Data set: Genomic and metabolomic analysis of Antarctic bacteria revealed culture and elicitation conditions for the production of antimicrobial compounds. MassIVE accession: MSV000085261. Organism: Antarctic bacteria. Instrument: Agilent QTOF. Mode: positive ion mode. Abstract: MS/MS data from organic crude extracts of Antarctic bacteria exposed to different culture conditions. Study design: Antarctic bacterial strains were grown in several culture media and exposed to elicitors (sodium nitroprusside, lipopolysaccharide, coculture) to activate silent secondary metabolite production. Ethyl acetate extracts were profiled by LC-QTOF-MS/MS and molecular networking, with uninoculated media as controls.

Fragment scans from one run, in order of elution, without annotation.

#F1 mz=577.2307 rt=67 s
271.780 7
267.055 7
196.041 14
139.046 100
122.059 5
122.025 13
109.018 7
96.028 21
68.027 7

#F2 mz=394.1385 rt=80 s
260.095 5
169.080 32
155.055 26
147.090 60
146.071 46
137.016 23
95.020 49
93.055 100
84.044 60

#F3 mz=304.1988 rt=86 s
121.048 5
120.042 100
115.043 8
93.033 28
83.040 4
78.024 15
77.029 4
71.052 9
69.035 4
67.045 13
66.027 21
55.048 7
52.013 5

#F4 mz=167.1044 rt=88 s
140.031 46
139.038 8
116.028 17
115.040 41
99.001 9
98.004 19
89.029 72
87.014 5
80.040 19
78.030 10
77.030 34
74.004 11
65.033 41
63.016 100
62.005 14
55.928 33
55.010 32
53.033 19
51.019 46

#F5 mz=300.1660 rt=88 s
143.054 4
131.057 4
130.050 88
129.033 4
117.044 5
104.044 9
103.043 50
91.042 6
82.052 6
77.030 100
72.926 4
65.030 9
55.047 5
51.017 5

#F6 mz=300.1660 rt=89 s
244.059 4
155.043 5
146.043 4
141.038 6
131.056 10
130.048 56
128.030 4
117.044 14
115.041 11
105.056 7
104.046 9
103.043 45
102.033 10
78.031 9
77.030 100
53.031 5
51.017 4

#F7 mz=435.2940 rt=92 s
136.076 4
122.059 4
110.060 100
96.048 6
95.051 24
94.040 9
93.060 13
93.035 20
91.043 4
88.010 9
86.087 10
83.052 33
82.046 21
81.037 28
71.041 6
69.035 5
67.049 5
57.064 9
56.043 8
55.050 17
55.012 6

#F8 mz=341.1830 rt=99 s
251.105 5
171.086 7
170.076 15
169.074 100
168.068 20
151.059 4
142.064 21
134.054 5
133.059 4
130.060 4
118.060 7
116.055 15
116.032 5
115.053 98
78.036 5
72.049 5
70.035 4
67.053 31
57.072 9
57.032 10
55.052 32
53.037 6

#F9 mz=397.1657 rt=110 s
207.024 30
206.012 29
205.009 53
189.035 56
169.045 57
161.043 40
160.032 35
159.025 70
157.051 30
147.027 100
145.050 44
144.042 56
143.032 33
132.041 45
131.034 92
128.047 40
119.036 40
117.056 35
115.042 50
105.058 43
105.021 70
103.043 49
91.044 99
79.044 49
77.031 38
69.062 30
67.046 32
55.049 43

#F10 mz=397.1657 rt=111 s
206.038 33
205.027 31
193.028 44
189.051 34
179.011 46
177.032 40
173.064 32
163.019 33
161.059 70
160.049 67
159.044 100
157.063 33
147.039 79
145.099 34
145.064 53
144.056 52
131.046 97
129.069 44
119.085 38
119.048 53
115.053 40
105.031 89
103.054 55
92.052 31
91.053 81
68.995 37
55.053 51
55.015 35

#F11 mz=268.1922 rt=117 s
183.073 13
182.073 12
181.057 15
169.062 17
168.060 88
167.056 100
166.044 14
154.043 9
141.039 10
139.042 14
129.053 20
128.048 29
127.038 11
119.057 8
118.051 76
117.042 13
115.041 19
107.049 25
93.044 12
92.037 11
91.045 70
91.030 10
80.041 27
79.045 18
77.030 87
66.038 24
65.032 9
53.033 14

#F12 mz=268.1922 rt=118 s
195.069 12
194.067 13
184.079 13
182.072 15
181.057 12
169.066 20
168.059 88
167.053 100
166.044 22
154.046 21
139.039 11
129.057 20
129.039 12
127.039 34
118.051 47
117.044 26
115.037 23
107.049 19
93.045 15
92.041 33
91.044 63
90.023 11
89.026 14
80.039 13
77.029 36
66.039 36
65.031 51
51.016 28

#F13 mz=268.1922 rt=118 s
183.069 15
182.078 12
179.061 9
168.063 82
167.054 75
166.046 30
156.061 11
141.055 8
140.042 18
139.041 18
130.053 10
128.046 15
128.033 19
118.050 100
117.042 33
116.041 11
115.041 20
107.047 19
93.046 22
92.044 10
91.043 56
90.036 22
80.042 37
77.030 40
66.039 40
65.031 32
63.017 9
51.016 10

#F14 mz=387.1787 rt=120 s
106.061 7
105.058 100
103.041 25
93.058 4
91.044 14
80.049 5
79.045 51
77.030 75
51.016 9

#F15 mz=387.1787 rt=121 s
106.061 6
105.058 100
104.044 5
103.042 16
91.044 7
79.046 34
77.030 47

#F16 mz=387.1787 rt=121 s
106.062 6
105.058 100
103.042 16
93.057 5
91.044 9
80.047 6
79.045 39
77.030 56

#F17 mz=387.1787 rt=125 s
119.020 6
106.061 8
105.058 100
104.046 4
103.042 10
91.045 5
79.045 31
77.030 45

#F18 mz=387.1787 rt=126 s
106.060 6
105.058 100
103.043 23
91.045 9
79.045 46
77.030 47
51.018 7

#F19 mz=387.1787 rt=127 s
106.061 7
105.058 100
103.042 15
91.044 7
80.048 5
79.045 53
77.029 42

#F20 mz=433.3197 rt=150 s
247.124 6
246.086 7
237.124 6
236.122 29
235.121 97
234.111 41
233.107 85
223.120 5
222.111 39
221.106 100
220.098 33
219.098 43
218.094 20
217.089 6
208.101 13
207.089 5
206.084 6
205.083 10
204.078 32
203.068 5
195.090 4
194.092 5
183.091 5
181.082 5
145.081 5
143.057 9
106.064 4
91.052 11

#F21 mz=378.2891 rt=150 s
195.087 18
185.101 20
184.097 72
183.090 16
169.081 7
168.078 49
167.070 100
166.061 8
157.085 10
119.060 13
107.059 29
93.056 31
92.048 6
55.053 31

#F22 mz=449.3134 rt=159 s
292.162 19
277.130 18
262.106 16
252.119 16
251.114 100
250.109 19
249.100 32
246.109 14
237.098 43
236.095 30
235.118 14
235.085 18
234.111 22
234.087 15
222.087 53
221.082 33
220.071 21
219.094 30
210.107 19
209.103 23
208.090 15
207.094 29
206.093 27
193.082 46
192.078 16
191.070 18
169.081 14
130.061 32

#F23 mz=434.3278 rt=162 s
249.134 11
248.124 7
247.120 12
236.124 8
235.121 42
234.111 8
233.100 8
222.108 16
221.105 55
220.108 9
219.084 5
218.091 6
209.102 43
208.097 100
207.096 31
206.094 33
205.089 6
204.076 6
195.095 9
194.092 12
193.086 37
180.077 5
156.079 5
133.080 6
131.064 6
130.065 18
117.056 6
106.063 13

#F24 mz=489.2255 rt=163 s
119.037 7
106.060 10
105.059 100
103.043 9
91.044 8
79.045 11
77.030 10

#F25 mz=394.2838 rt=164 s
211.118 8
185.100 18
184.097 100
183.091 94
181.076 18
169.084 13
169.074 11
167.069 42
166.060 13
135.089 17
134.046 46
129.066 10
121.077 10
120.077 11
119.054 7
118.063 7
118.052 7
116.051 10
108.065 8
107.060 54
106.053 21
105.041 8
93.056 80
92.048 14
83.081 8
80.048 22
65.038 8
55.054 68
